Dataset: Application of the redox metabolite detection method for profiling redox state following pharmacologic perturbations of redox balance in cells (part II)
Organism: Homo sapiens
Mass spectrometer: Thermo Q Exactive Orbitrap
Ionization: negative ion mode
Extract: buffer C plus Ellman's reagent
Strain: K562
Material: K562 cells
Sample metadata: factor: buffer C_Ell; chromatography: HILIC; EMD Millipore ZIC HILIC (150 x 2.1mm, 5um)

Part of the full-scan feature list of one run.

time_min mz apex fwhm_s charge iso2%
1.78 275.980 1.0e6 9 - -
1.78 253.217 9.5e5 12 1 -
1.78 276.988 7.7e5 10 - -
1.78 806.597 6.7e5 51 1 -
1.78 804.581 5.9e5 23 - -
1.78 305.019 5.3e5 8 - -
1.78 409.010 4.8e5 8 - -
1.78 168.966 4.5e5 8 - -
1.78 179.017 4.0e5 8 - -
1.78 265.029 3.3e5 11 - -
1.78 233.155 2.9e5 21 - -
1.78 277.145 1.9e5 6 - -
1.78 94.753 1.6e5 8 - -
1.78 393.770 1.5e5 8 - -
1.78 300.939 1.4e5 8 - -
1.78 288.016 1.4e5 6 - -
1.80 391.025 8.6e5 8 1 -
1.80 440.953 7.2e5 11 1 -
1.80 481.039 2.7e5 8 - -
1.80 390.240 1.3e5 13 - -
1.81 274.000 9.4e5 8 - -
1.81 818.973 8.6e5 8 - -
1.81 180.013 7.8e5 13 - -
1.81 378.981 6.5e5 12 - -
1.81 379.033 5.7e5 12 - -
1.81 290.991 4.9e5 8 - -
1.81 151.981 4.0e5 11 - -
1.81 138.020 3.8e5 13 - -
1.81 167.005 3.1e5 13 - -
1.81 251.013 2.6e5 5 - -
1.81 227.016 2.5e5 7 - -
1.81 416.948 2.3e5 8 - -
1.81 243.197 2.2e5 6 - -
1.81 123.999 2.1e5 13 - -
1.81 524.300 2.1e5 15 - -
1.81 407.166 2.1e5 10 - -
1.81 334.003 1.8e5 10 - -
1.81 272.124 1.8e5 13 - -
1.81 257.990 1.5e5 11 - -
1.83 435.253 3.7e5 17 1 -
1.83 322.998 3.2e5 7 - -
1.83 464.315 2.2e5 19 - -
1.83 293.645 2.0e5 16 - -
1.83 395.019 1.0e5 8 - -
1.83 630.344 8.2e4 11 - -
1.85 584.359 9.1e5 17 1 -
1.85 849.611 5.3e5 62 - -
1.85 478.294 3.9e5 16 1 -
1.85 271.228 3.6e5 14 - -
1.85 332.975 3.5e5 10 - -
1.85 597.306 3.5e5 7 1 -
1.85 336.012 3.4e5 12 - -
1.85 506.979 3.3e5 11 - -
1.85 764.524 3.1e5 11 - -
1.85 457.237 3.0e5 11 - -
1.85 522.921 2.8e5 13 - -
1.85 765.574 2.8e5 11 - -
1.85 335.223 2.6e5 6 - -
1.85 87.045 2.5e5 41 - -
1.85 377.009 2.4e5 5 - -
1.85 522.284 2.4e5 11 - -
1.85 236.484 2.3e5 6 - -
1.85 343.261 2.3e5 8 - -
1.85 508.906 2.0e5 4 - -
1.85 437.268 1.9e5 15 - -
1.85 289.024 1.9e5 11 - -
1.85 599.322 1.7e5 21 - -
1.85 353.975 1.7e5 13 - -
1.85 244.998 1.3e5 11 - -
1.85 406.018 1.2e5 6 - -
1.85 568.364 1.2e5 6 - -
1.85 254.221 1.2e5 4 - -
1.85 433.237 1.1e5 8 - -
1.85 349.203 1.1e5 6 - -
1.85 340.286 1.0e5 4 - -
1.87 354.102 2.8e5 8 - -
1.87 320.102 2.6e5 10 - -
1.87 394.025 1.6e5 11 - -
1.88 582.343 9.1e5 16 1 -
1.88 349.978 7.6e5 8 - -
1.88 480.310 5.6e5 16 1 -
1.88 458.970 5.2e5 11 - -
1.88 639.901 4.9e5 10 1 -
1.88 551.956 4.0e5 7 - -
1.88 452.279 3.2e5 15 - -
1.88 251.483 3.2e5 7 - -
1.88 367.065 3.0e5 8 1 -
1.88 407.222 2.6e5 8 - -
1.88 616.474 2.5e5 31 - -
1.88 365.118 2.1e5 6 - -
1.88 257.176 1.4e5 8 - -
1.88 410.240 1.3e5 8 - -
1.88 273.133 1.2e5 6 - -
1.88 279.630 1.2e5 6 - -
1.92 185.155 8.8e5 11 - -
1.92 258.008 8.5e5 6 - -
1.92 744.558 3.0e5 8 - -
1.92 457.975 1.9e5 8 - -
1.92 483.170 1.9e5 11 - -
1.92 329.234 1.7e5 6 - -
1.92 528.295 1.2e5 16 - -
1.92 540.330 1.0e5 6 - -
1.92 250.145 8.4e4 6 - -
1.95 764.569 6.6e5 41 - -
1.95 436.284 4.3e5 14 - -
1.95 409.237 3.7e5 14 - -
1.95 168.116 2.8e5 11 - -
1.95 376.974 2.4e5 8 - -
1.95 312.172 2.1e5 20 - -
1.95 105.046 2.0e5 99 - -
1.95 253.144 1.5e5 8 - -
1.95 515.991 1.5e5 8 - -
1.95 462.299 1.3e5 11 - -
1.95 365.198 1.3e5 4 - -
1.95 281.059 1.2e5 6 - -
1.95 332.985 1.1e5 10 - -
1.97 354.962 7.2e5 8 - -
1.97 356.960 2.7e5 8 - -
1.97 554.312 2.4e5 14 - -
1.99 355.074 8.4e5 11 1 -
1.99 689.176 7.5e5 5 1 -
1.99 74.135 5.0e5 6 - -
1.99 396.088 5.0e5 6 - -
1.99 83.274 4.7e5 11 - -
1.99 333.593 4.5e5 14 - -
1.99 230.997 4.0e5 6 - -
1.99 294.179 3.3e5 5 - -
1.99 874.623 3.2e5 32 - -
1.99 243.992 2.7e5 7 - -
1.99 700.504 2.5e5 15 - -
1.99 238.128 2.2e5 8 - -
1.99 433.049 1.9e5 8 - -
1.99 422.231 1.8e5 26 - -
1.99 71.991 1.5e5 8 - -
1.99 337.239 1.5e5 9 - -
2.01 530.070 1.4e5 11 - -
2.01 544.179 1.1e5 9 - -
2.01 431.069 7.4e4 9 - -
2.02 192.061 7.8e5 9 - -
2.02 333.119 6.3e5 8 - -
2.02 192.120 3.6e5 6 - -
2.02 114.038 3.2e5 15 - -
2.02 191.978 2.7e5 11 - -
2.02 341.282 2.5e5 12 - -
2.02 333.252 2.4e5 6 - -
2.02 758.574 2.0e5 17 - -
2.02 315.081 1.8e5 9 - -
2.02 760.519 1.7e5 11 - -
2.02 389.028 1.5e5 8 - -
2.02 474.134 1.5e5 8 - -
2.02 340.204 1.0e5 15 - -
2.06 641.213 6.2e5 6 1 13
2.06 344.027 2.5e5 6 - -
2.06 239.140 2.1e5 28 - -
2.06 845.580 1.9e5 15 - -
2.06 430.145 1.7e5 12 1 -
2.06 449.187 1.1e5 6 - -
2.06 419.257 8.9e4 4 - -
2.06 417.338 8.7e4 4 - -
2.06 309.174 7.4e4 6 - -
2.08 242.176 7.2e5 7 1 -
2.08 229.135 2.1e5 14 1 -
2.08 223.029 8.8e4 25 - -
2.10 214.018 9.3e5 6 - -
2.10 168.984 2.9e5 6 - -
2.10 842.562 2.5e5 19 1 -
2.10 351.034 2.4e5 6 1 -
2.10 347.245 2.3e5 6 - -
2.10 823.586 2.2e5 24 - -
2.10 143.072 1.7e5 58 - -
2.10 872.607 1.3e5 30 - -
2.10 134.895 1.3e5 9 - -
2.10 672.500 1.2e5 5 - -
2.10 305.097 1.2e5 7 - -
2.10 750.549 1.2e5 17 - -
2.10 779.570 1.1e5 15 - -
2.10 91.289 9.9e4 24 - -
2.10 834.590 9.9e4 15 - -
2.10 239.060 9.7e4 11 - -
2.10 283.192 8.5e4 9 - -
2.10 91.288 8.1e4 9 - -
2.10 226.181 7.3e4 4 - -
2.10 438.992 6.8e4 9 - -
2.10 525.118 6.6e4 6 - -
2.10 233.093 6.1e4 4 - -
2.10 395.066 6.1e4 11 - -
2.10 236.125 6.1e4 11 - -
2.10 519.986 5.8e4 6 - -
2.11 393.982 2.7e5 10 1 -
2.11 514.285 2.0e5 10 - -
2.13 255.984 5.6e5 8 1 69
2.13 197.997 4.9e5 9 - -
2.13 795.563 1.8e5 43 - -
2.13 185.118 1.8e5 9 - -
2.13 159.103 1.7e5 11 - -
2.13 243.974 1.2e5 5 - -
2.13 289.932 1.2e5 5 - -
2.13 281.060 1.2e5 8 - -
2.13 873.676 1.1e5 43 - -
2.13 723.521 1.0e5 15 - -
